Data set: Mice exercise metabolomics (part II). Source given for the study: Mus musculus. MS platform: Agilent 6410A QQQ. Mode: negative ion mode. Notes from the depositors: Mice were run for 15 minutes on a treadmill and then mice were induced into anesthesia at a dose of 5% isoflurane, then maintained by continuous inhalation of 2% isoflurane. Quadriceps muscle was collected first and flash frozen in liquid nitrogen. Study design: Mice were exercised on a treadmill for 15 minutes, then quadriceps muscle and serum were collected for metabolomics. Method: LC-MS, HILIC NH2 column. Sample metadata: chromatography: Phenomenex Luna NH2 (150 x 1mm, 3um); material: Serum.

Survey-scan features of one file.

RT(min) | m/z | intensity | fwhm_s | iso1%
21.30 | 248.046 | 9.2e2 | 34 | -
21.32 | 310.905 | 2.6e3 | 22 | -
21.32 | 174.957 | 2.3e3 | 27 | -
21.32 | 194.911 | 1.6e3 | 10 | -
21.32 | 440.874 | 9.7e2 | 38 | -
21.32 | 221.845 | 9.2e2 | 29 | -
21.33 | 214.917 | 1.7e3 | 20 | -
21.35 | 136.940 | 3.1e3 | 52 | -
21.35 | 199.808 | 1.2e3 | 19 | -
21.35 | 274.882 | 1.0e3 | 12 | -
21.35 | 219.847 | 1.0e3 | 22 | -
21.37 | 330.921 | 2.9e3 | 22 | -
21.37 | 160.844 | 1.6e3 | 13 | -
21.37 | 335.905 | 1.4e3 | 47 | -
21.37 | 261.060 | 1.1e3 | 16 | -
21.37 | 347.042 | 1.0e3 | 12 | -
21.38 | 311.912 | 1.3e3 | 25 | -
21.38 | 285.100 | 1.1e3 | 15 | -
21.40 | 314.911 | 1.7e3 | 13 | -
21.42 | 332.919 | 1.4e3 | 40 | -
21.42 | 259.922 | 1.2e3 | 37 | -
21.42 | 338.899 | 1.2e3 | 20 | -
21.42 | 208.073 | 9.4e2 | 13 | -
21.43 | 299.821 | 8.9e2 | 4 | -
21.43 | 293.894 | 8.7e2 | 8 | -
21.45 | 233.927 | 3.7e3 | 13 | -
21.45 | 982.997 | 1.9e3 | 99 | 20
21.45 | 268.903 | 8.8e2 | 18 | -
21.45 | 174.062 | 8.7e2 | 7 | -
21.47 | 290.907 | 1.0e3 | 4 | -
21.52 | 249.049 | 1.8e3 | 4 | -
21.53 | 174.966 | 2.1e3 | 5 | -
21.53 | 173.968 | 2.1e3 | 4 | -
21.53 | 209.947 | 1.7e3 | 5 | -
21.55 | 191.031 | 1.9e3 | 4 | -
21.57 | 261.074 | 1.1e3 | 4 | -
21.62 | 487.284 | 1.6e3 | 7 | 27
21.62 | 366.889 | 1.5e3 | 19 | -
21.62 | 332.920 | 1.2e3 | 6 | -
21.62 | 162.841 | 1.1e3 | 7 | -
